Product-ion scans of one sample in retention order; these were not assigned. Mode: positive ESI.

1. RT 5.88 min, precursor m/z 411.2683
Intense [over 33%] at m/z 295.1518 / 411.2670.
Moderate [8 to 33%] at m/z 169.0310 / 169.0492 / 189.1045 / 291.2347 / 409.1915 / 409.2762.
Faint [up to 8%] at m/z 125.0607 / 156.0429 / 170.0419 / 177.0550 / 183.0692 / 188.0264 / 211.0759 / 395.2144 / 409.1299 / 409.2253.

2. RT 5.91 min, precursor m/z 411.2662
Intense [over 33%] at m/z 411.2700.
Moderate [8 to 33%] at m/z 81.0688 / 156.0421 / 169.0443 / 183.0588 / 211.0869 / 241.1008 / 281.1238 / 282.1336 / 295.1633.
Faint [up to 8%] at m/z 227.0800 / 321.1658 / 342.1949 / 361.2974 / 392.3762 / 393.2732 / 409.2143 / 409.2849.

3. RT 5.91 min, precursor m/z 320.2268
Intense [over 33%] at m/z 301.2016 / 301.2133 / 320.2307.
Moderate [8 to 33%] at m/z 107.0546 / 121.0947 / 233.2175 / 240.1272 / 285.1317 / 302.2093 / 304.2373 / 309.1665 / 318.2454.
Faint [up to 8%] at m/z 247.1140 / 303.1340 / 318.2029.

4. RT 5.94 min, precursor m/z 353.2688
Intense [over 33%] at m/z 353.2672.
Moderate [8 to 33%] at m/z 105.0696 / 163.0778 / 169.1578 / 183.1387 / 193.1529 / 251.2289 / 261.2200 / 279.2326 / 351.2543.
Faint [up to 8%] at m/z 99.0805 / 123.1129 / 125.0504 / 153.0891 / 209.1663 / 233.2285 / 251.1824 / 333.2237.

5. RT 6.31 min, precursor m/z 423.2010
Intense [over 33%] at m/z 423.2049.
Moderate [8 to 33%] at m/z 173.0638 / 197.1264 / 227.1473 / 251.2407 / 293.1304 / 309.1799 / 321.1314 / 349.1713 / 364.2779 / 372.2122 / 383.3190 / 407.3345.
Faint [up to 8%] at m/z 163.0702 / 171.1101 / 221.1389 / 403.1730 / 405.2838.

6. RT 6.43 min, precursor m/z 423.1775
Intense [over 33%] at m/z 423.1740.
Moderate [8 to 33%] at m/z 421.2215.
Faint [up to 8%] at m/z 89.0603 / 111.0389 / 153.0484 / 157.0448 / 157.0773 / 167.0267 / 171.0644 / 177.1135 / 180.9363 / 237.0526 / 301.1037 / 301.1425 / 305.1067 / 367.1816 / 403.3340 / 407.3709.

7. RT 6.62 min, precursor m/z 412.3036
Intense [over 33%] at m/z 130.0471 / 148.0607 / 412.2994.
Moderate [8 to 33%] at m/z 102.0555 / 121.1042 / 125.0960 / 149.0622 / 179.1044 / 265.2491 / 279.2270 / 318.7000 / 357.2734 / 366.3045 / 375.2796 / 393.2934 / 393.3503 / 394.3003 / 396.3275.

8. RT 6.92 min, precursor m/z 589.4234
Intense [over 33%] at m/z 589.4256.
Faint [up to 8%] at m/z 167.0870 / 203.1458 / 223.1678 / 261.1065 / 273.2666 / 311.1300 / 311.2480 / 338.1050 / 347.2348 / 349.2714 / 409.3240 / 441.3810 / 573.3787 / 573.4389 / 587.3361 / 587.3868 / 587.4603.

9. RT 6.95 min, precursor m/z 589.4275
Intense [over 33%] at m/z 589.4272.
Faint [up to 8%] at m/z 133.0878 / 165.0795 / 189.1268 / 224.1475 / 251.1314 / 263.0122 / 273.2587 / 279.1212 / 279.2437 / 310.1388 / 363.1223 / 373.1747 / 417.2240 / 523.4156 / 555.4186 / 587.3535 / 587.4069.

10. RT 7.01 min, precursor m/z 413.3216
Intense [over 33%] at m/z 413.3206.
Faint [up to 8%] at m/z 95.0859 / 119.0888 / 123.1240 / 130.0459 / 137.1000 / 148.0594 / 149.1346 / 199.1466 / 206.1445 / 253.2016 / 266.2240 / 284.2303 / 369.3615 / 396.3189 / 411.1187 / 411.2763 / 411.3575.

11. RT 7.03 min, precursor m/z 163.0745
Intense [over 33%] at m/z 105.0369 / 163.0738.

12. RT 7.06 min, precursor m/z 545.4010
Intense [over 33%] at m/z 545.3987.
Moderate [8 to 33%] at m/z 337.0962.
Faint [up to 8%] at m/z 91.0615 / 101.0874 / 107.0416 / 117.0932 / 175.1333 / 187.1056 / 229.1478 / 233.0823 / 234.0742 / 244.1730 / 256.2610 / 285.0865 / 289.2775 / 338.1078 / 465.3233 / 527.3415.

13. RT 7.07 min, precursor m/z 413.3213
Intense [over 33%] at m/z 411.3624 / 413.3251.
Faint [up to 8%] at m/z 95.0821 / 112.1135 / 114.9264 / 127.1094 / 129.0880 / 148.0602 / 165.0817 / 229.1636 / 256.2571 / 293.2003 / 320.2976 / 327.2379 / 393.3392 / 395.2820 / 395.3751 / 411.1852.

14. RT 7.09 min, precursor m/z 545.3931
Intense [over 33%] at m/z 545.3999.
Moderate [8 to 33%] at m/z 337.1050.
Faint [up to 8%] at m/z 117.0635 / 117.0867 / 129.0942 / 175.1292 / 211.1456 / 231.0722 / 233.0806 / 258.2605 / 311.1541 / 338.0779 / 338.0974 / 525.3421 / 525.3707 / 543.2786 / 543.3375 / 543.3763.

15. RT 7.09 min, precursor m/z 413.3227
Intense [over 33%] at m/z 413.3189.
Moderate [8 to 33%] at m/z 411.3583.
Faint [up to 8%] at m/z 95.0838 / 135.0938 / 149.1353 / 157.0841 / 163.0644 / 163.1503 / 167.1468 / 174.1398 / 175.1105 / 203.1514 / 225.1260 / 363.2783 / 393.3358 / 395.3086 / 396.3016 / 411.2823.

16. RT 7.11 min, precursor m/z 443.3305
Intense [over 33%] at m/z 111.1159 / 132.1033 / 179.0661 / 179.0930 / 191.1041 / 204.0790 / 211.1410 / 225.0706 / 255.0377 / 259.0149 / 268.7141 / 283.1775 / 315.1002 / 379.3344 / 384.2980 / 407.3348 / 441.3376 / 441.3619.

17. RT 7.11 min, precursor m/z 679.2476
Intense [over 33%] at m/z 337.1014 / 365.1348.
Moderate [8 to 33%] at m/z 366.1371 / 677.4679.
Faint [up to 8%] at m/z 337.0196 / 337.0605 / 338.1002 / 349.2057 / 367.1354 / 498.4162 / 676.5054 / 677.2082 / 677.2450 / 677.3647.

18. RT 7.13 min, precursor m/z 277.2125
Intense [over 33%] at m/z 277.2125.
Moderate [8 to 33%] at m/z 105.0650.
Faint [up to 8%] at m/z 107.0868 / 201.1664 / 231.1500 / 233.1441 / 265.1043.

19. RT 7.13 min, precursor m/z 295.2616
Intense [over 33%] at m/z 97.1031 / 107.0846 / 149.1355 / 219.1879 / 219.2080 / 237.2227 / 238.2223 / 245.2197 / 255.2223 / 263.2431 / 277.2118.
Moderate [8 to 33%] at m/z 97.0590 / 109.0995 / 111.0810 / 157.0957 / 163.1201 / 237.1770 / 256.2638.

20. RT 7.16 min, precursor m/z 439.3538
Intense [over 33%] at m/z 189.1696 / 191.1811 / 249.1812 / 439.3499.
Moderate [8 to 33%] at m/z 191.1555 / 201.1611 / 203.1802 / 205.1968 / 245.2249 / 261.1885 / 393.3486 / 395.3294 / 403.3131 / 421.3382 / 422.3485 / 423.3300 / 437.2659 / 437.3566.

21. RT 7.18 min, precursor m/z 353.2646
Intense [over 33%] at m/z 155.1410 / 221.0875 / 221.1144 / 331.3010 / 351.1613 / 351.1914 / 351.2519.
Moderate [8 to 33%] at m/z 181.1209 / 194.0850 / 201.1093 / 222.0855 / 231.1218 / 241.0688 / 315.2558 / 333.2181 / 334.2862 / 336.2663 / 351.4010.

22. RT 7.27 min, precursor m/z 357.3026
Intense [over 33%] at m/z 265.2553 / 339.2859 / 355.2690 / 357.3051.
Moderate [8 to 33%] at m/z 87.0473 / 122.0946 / 123.1089 / 163.0751 / 165.1723 / 179.1823 / 185.1467 / 189.1106 / 199.1389 / 205.1947 / 247.2361 / 266.2543 / 283.2491 / 340.2878.

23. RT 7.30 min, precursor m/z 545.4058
Intense [over 33%] at m/z 545.3986.
Moderate [8 to 33%] at m/z 233.0763 / 333.2350 / 337.1002.
Faint [up to 8%] at m/z 147.1172 / 151.0679 / 161.1362 / 189.1693 / 229.1414 / 261.1129 / 273.1872 / 293.2186 / 334.2468 / 338.1091 / 371.1984 / 527.3902 / 543.3181 / 543.3953.

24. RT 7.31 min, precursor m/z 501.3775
Intense [over 33%] at m/z 501.3732.
Moderate [8 to 33%] at m/z 245.1381.
Faint [up to 8%] at m/z 179.1309 / 191.1851 / 207.1045 / 227.1242 / 237.2298 / 246.1427 / 251.0955 / 311.2505 / 443.1693 / 481.3598 / 482.3494 / 498.2685 / 499.2232 / 499.2669 / 499.3380 / 499.3787.

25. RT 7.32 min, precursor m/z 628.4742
Intense [over 33%] at m/z 236.1469 / 628.4750.
Moderate [8 to 33%] at m/z 237.1482 / 277.2132 / 390.2478 / 474.3855 / 625.4244.
Faint [up to 8%] at m/z 139.1128 / 167.1429 / 278.1660 / 326.1870 / 335.1792 / 337.1066 / 389.2936 / 475.3826 / 549.3636 / 609.4178 / 609.4719.

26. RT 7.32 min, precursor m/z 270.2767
Intense [over 33%] at m/z 270.2789.
Faint [up to 8%] at m/z 109.1037 / 148.0914 / 186.0435 / 229.1976 / 251.1416 / 251.2078.

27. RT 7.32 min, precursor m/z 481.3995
Intense [over 33%] at m/z 221.1152 / 222.1128 / 313.2852 / 439.3936 / 440.4021 / 479.3039 / 479.3427 / 479.3957 / 481.3956.
Moderate [8 to 33%] at m/z 123.0768 / 177.1149 / 177.1283 / 183.0978 / 250.2284 / 264.2368 / 443.3451 / 461.3678 / 465.3619.

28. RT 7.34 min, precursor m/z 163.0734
Intense [over 33%] at m/z 105.0342 / 163.0732.

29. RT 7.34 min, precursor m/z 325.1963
Intense [over 33%] at m/z 325.1960.
Moderate [8 to 33%] at m/z 109.0708 / 227.2050 / 307.2349.
Faint [up to 8%] at m/z 141.0735 / 141.0952 / 143.0986 / 167.1703 / 182.1237 / 197.0072 / 199.1592 / 211.1724 / 287.2802 / 289.2597 / 305.2400 / 307.2712 / 309.2679 / 323.2589.

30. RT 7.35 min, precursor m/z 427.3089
Intense [over 33%] at m/z 153.0823 / 163.1044 / 163.1459 / 177.1248 / 178.1706 / 182.9871 / 187.1476 / 240.9944 / 266.1635 / 287.2014 / 289.2180 / 289.2450 / 300.1258 / 339.1901 / 409.2998 / 411.3254 / 425.3469 / 425.3747.

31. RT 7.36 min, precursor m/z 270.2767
Intense [over 33%] at m/z 270.2754.
Moderate [8 to 33%] at m/z 130.0518 / 158.8515 / 201.1670 / 219.2112 / 251.1980 / 252.2454.
Faint [up to 8%] at m/z 252.2017 / 254.2107.

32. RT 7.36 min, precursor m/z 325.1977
Intense [over 33%] at m/z 97.1086 / 160.0699 / 180.1448 / 181.1903 / 207.1550 / 215.1971 / 221.1267 / 223.2022 / 231.2169 / 233.2257 / 251.1231 / 260.1559 / 263.2430 / 289.3105 / 307.2593 / 323.1732.

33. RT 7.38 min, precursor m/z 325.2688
Intense [over 33%] at m/z 325.2689.
Faint [up to 8%] at m/z 122.1120 / 125.0731 / 139.1142 / 195.1653 / 197.0815 / 206.2036 / 227.1285 / 247.2441 / 249.2617 / 268.2679 / 291.2731 / 294.1713 / 305.2368 / 307.2145 / 309.2155 / 323.2596.

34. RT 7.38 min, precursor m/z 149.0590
Intense [over 33%] at m/z 149.0599.
Moderate [8 to 33%] at m/z 105.0254.

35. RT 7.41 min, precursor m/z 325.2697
Intense [over 33%] at m/z 97.0637 / 99.0774 / 107.0881 / 127.1485 / 137.1234 / 192.1292 / 195.1722 / 207.1639 / 224.1970 / 265.2550 / 284.2994 / 289.2554 / 293.1851 / 307.2653 / 307.2937 / 308.2613 / 323.1678 / 323.2893.

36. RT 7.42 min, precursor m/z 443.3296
Intense [over 33%] at m/z 161.1273 / 315.0852 / 389.1339 / 389.1833 / 441.3106 / 441.3633.
Moderate [8 to 33%] at m/z 179.1428 / 189.1648 / 203.0130 / 213.1096 / 233.1577 / 258.2256 / 273.1785 / 289.2829 / 350.2589 / 385.3114 / 424.3420 / 427.2710.

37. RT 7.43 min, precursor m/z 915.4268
Intense [over 33%] at m/z 601.3094.
Moderate [8 to 33%] at m/z 315.0974 / 602.3130.
Faint [up to 8%] at m/z 179.0615 / 259.0312 / 471.1688 / 499.2401 / 527.2290 / 528.2446 / 545.2385 / 601.1752 / 603.3209.

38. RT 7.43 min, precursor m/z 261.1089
Intense [over 33%] at m/z 119.9469 / 147.0885 / 197.1176.

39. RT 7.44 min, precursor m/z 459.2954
Intense [over 33%] at m/z 199.0266 / 217.0388 / 273.0925 / 329.1624 / 385.2189.
Moderate [8 to 33%] at m/z 274.1040 / 330.1590 / 443.3517 / 457.2823 / 457.3516.
Faint [up to 8%] at m/z 117.0582 / 153.0178 / 179.1043 / 181.0164 / 227.1396 / 255.0792 / 316.1449 / 441.3295.

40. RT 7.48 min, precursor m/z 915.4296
Intense [over 33%] at m/z 601.3069.
Moderate [8 to 33%] at m/z 315.0917 / 602.2977.
Faint [up to 8%] at m/z 179.0677 / 259.0364 / 499.2424 / 575.2973 / 601.1799 / 602.2260 / 603.2762 / 603.3300 / 677.9598.

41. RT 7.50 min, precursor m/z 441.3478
Intense [over 33%] at m/z 157.0409 / 191.1731 / 205.1976 / 220.1871 / 221.1448 / 224.1315 / 227.1702 / 279.2290 / 293.1688 / 293.2058 / 294.2185 / 295.2098 / 299.2542 / 421.3354 / 423.3521 / 423.3804 / 424.3584 / 439.3314.

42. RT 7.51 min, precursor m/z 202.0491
Intense [over 33%] at m/z 87.0065 / 109.0884 / 184.0980.

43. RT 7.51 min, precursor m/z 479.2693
Intense [over 33%] at m/z 459.3207 / 459.3516 / 477.3581 / 479.2649.
Moderate [8 to 33%] at m/z 149.0654 / 151.0799 / 168.1445 / 177.1165 / 177.1650 / 207.0966 / 236.1344 / 267.2058 / 293.1360 / 316.2400 / 317.2121 / 413.3350 / 463.2952 / 477.3182.

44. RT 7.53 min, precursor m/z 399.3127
Intense [over 33%] at m/z 399.3164.
Moderate [8 to 33%] at m/z 96.9409 / 124.1104 / 125.0670 / 173.1209 / 178.0545 / 213.1670 / 253.2225 / 271.0865 / 277.2091 / 352.1918 / 370.2288 / 381.2610 / 381.2928 / 382.3015 / 396.3715 / 397.2632 / 397.3070.

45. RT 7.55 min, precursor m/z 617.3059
Intense [over 33%] at m/z 617.3061.
Moderate [8 to 33%] at m/z 269.1314 / 315.0966.
Faint [up to 8%] at m/z 179.0629 / 195.0624 / 259.0307 / 270.1384 / 316.0911 / 331.0930 / 333.1135 / 338.1064 / 389.1706 / 487.1753 / 543.2468 / 561.2091 / 614.4197 / 615.4233 / 615.4823.

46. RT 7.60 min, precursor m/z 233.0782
Intense [over 33%] at m/z 233.0754.
Moderate [8 to 33%] at m/z 233.0051.

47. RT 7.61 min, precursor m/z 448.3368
Intense [over 33%] at m/z 448.3431.
Moderate [8 to 33%] at m/z 233.2280 / 309.2617 / 411.3322 / 428.3512 / 429.3827 / 430.3718 / 431.3443 / 446.2406.
Faint [up to 8%] at m/z 133.0828 / 161.0687 / 237.1497 / 247.2462 / 255.2053 / 333.2507 / 390.1696 / 401.3380 / 446.3150.

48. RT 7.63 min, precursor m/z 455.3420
Intense [over 33%] at m/z 437.3430 / 455.3392.
Moderate [8 to 33%] at m/z 93.0586 / 129.0850 / 148.1201 / 149.0984 / 175.1154 / 189.1067 / 241.1874 / 245.2222 / 251.1595 / 251.1950 / 421.3498 / 435.3607 / 438.3466 / 453.2586 / 453.3293 / 453.3645.

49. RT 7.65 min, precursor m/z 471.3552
Intense [over 33%] at m/z 471.3600.
Moderate [8 to 33%] at m/z 425.3393 / 453.3207 / 453.3757 / 469.3189.
Faint [up to 8%] at m/z 107.0886 / 171.1137 / 186.0899 / 187.0930 / 189.1203 / 195.1679 / 212.1270 / 215.1170 / 311.2510 / 378.7256 / 407.3532 / 451.3702 / 468.3471.

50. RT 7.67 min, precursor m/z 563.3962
Intense [over 33%] at m/z 207.1366 / 251.1274 / 267.1559 / 563.3893.
Moderate [8 to 33%] at m/z 124.0475 / 165.0913 / 166.1045 / 207.1012 / 208.1281 / 249.1473 / 265.2516 / 266.1394 / 298.1405 / 309.2749 / 395.2399 / 409.2168 / 409.2523 / 411.3603.

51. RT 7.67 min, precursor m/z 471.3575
Intense [over 33%] at m/z 471.3510.
Moderate [8 to 33%] at m/z 84.0708 / 133.1042 / 161.0413 / 163.0747 / 173.1286 / 187.0982 / 187.1404 / 261.1125 / 284.9902 / 358.2409 / 433.3620 / 451.3695 / 452.3364 / 453.3425 / 455.3538 / 469.3219 / 469.4160.

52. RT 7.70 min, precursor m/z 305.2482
Intense [over 33%] at m/z 89.0543 / 109.1049 / 121.0875 / 175.0704 / 211.1085 / 237.1892 / 240.1162 / 247.2422.
Moderate [8 to 33%] at m/z 152.1631.

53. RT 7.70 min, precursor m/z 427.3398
Intense [over 33%] at m/z 107.0498 / 107.0887 / 162.0743 / 191.0974 / 191.1772 / 203.1167 / 219.2160 / 265.2519 / 293.2796 / 329.2538 / 339.2754 / 383.3387 / 407.3338 / 409.3026 / 411.3716 / 412.3386 / 425.3181 / 425.3686.

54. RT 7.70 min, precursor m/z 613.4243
Intense [over 33%] at m/z 613.4194.
Moderate [8 to 33%] at m/z 122.0959 / 163.0877 / 213.1101 / 230.1170 / 241.1494 / 279.2188 / 295.2304 / 297.2405 / 367.2790 / 405.1583 / 427.2842 / 427.3447 / 427.3779 / 593.3627 / 595.4408 / 611.4199 / 611.4622.

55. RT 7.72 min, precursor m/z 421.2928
Intense [over 33%] at m/z 180.9866 / 267.1704 / 367.1806 / 367.2042 / 419.3369.
Moderate [8 to 33%] at m/z 151.1116 / 153.0560 / 161.1310 / 233.1275 / 233.1596 / 251.1621 / 255.1263 / 263.2313 / 291.2311 / 297.2326 / 384.3182 / 401.2639 / 419.2761.

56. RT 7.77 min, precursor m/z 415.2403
Intense [over 33%] at m/z 415.2412.
Moderate [8 to 33%] at m/z 107.0897 / 148.9816 / 176.1566 / 179.1070 / 187.0544 / 199.1586 / 225.1500 / 239.2299 / 257.2144 / 309.2571 / 309.2945 / 337.3007 / 395.3214 / 399.3184 / 400.3186 / 413.3136 / 413.3813.

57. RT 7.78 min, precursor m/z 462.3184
Intense [over 33%] at m/z 339.2843 / 462.3164.
Moderate [8 to 33%] at m/z 124.0134 / 135.1223 / 161.0912 / 177.0574 / 198.0834 / 229.1243 / 233.1505 / 250.1278 / 266.2242 / 270.2565 / 285.2556 / 310.2726 / 321.3287 / 401.3305 / 443.3763 / 445.3842.

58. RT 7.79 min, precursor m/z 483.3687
Intense [over 33%] at m/z 481.3505 / 483.3698.
Moderate [8 to 33%] at m/z 189.1016 / 190.1138 / 195.1572 / 201.1515 / 207.0963 / 481.3876.
Faint [up to 8%] at m/z 173.1227 / 198.1160 / 263.2455 / 321.3382 / 366.1986 / 463.3371 / 465.3178 / 467.3029 / 481.2625 / 481.4346.

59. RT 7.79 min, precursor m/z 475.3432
Intense [over 33%] at m/z 143.0916 / 163.0768 / 167.1077 / 171.1292 / 190.1698 / 195.0990 / 196.0805 / 196.1051 / 197.1662 / 217.1409 / 218.1430 / 263.2337 / 313.2723 / 314.2220 / 373.2595 / 427.3497 / 455.3789 / 459.4110.

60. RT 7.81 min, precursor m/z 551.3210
Intense [over 33%] at m/z 549.3730 / 551.3170.
Moderate [8 to 33%] at m/z 211.0898.
Faint [up to 8%] at m/z 99.0721 / 101.0393 / 122.0343 / 135.1200 / 271.2166 / 272.1960 / 323.2516 / 365.1122 / 377.1684 / 449.2547 / 477.2475 / 478.2506 / 495.2554 / 549.2636 / 549.4634.

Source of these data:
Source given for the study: environmental samples
Instrument: maXis
This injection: material: soil swab near human cadaver; setting: temperate forest facility; method: reverse phase C18, positive ESI, maXis II; treatment: cadaver decomposition
Dataset: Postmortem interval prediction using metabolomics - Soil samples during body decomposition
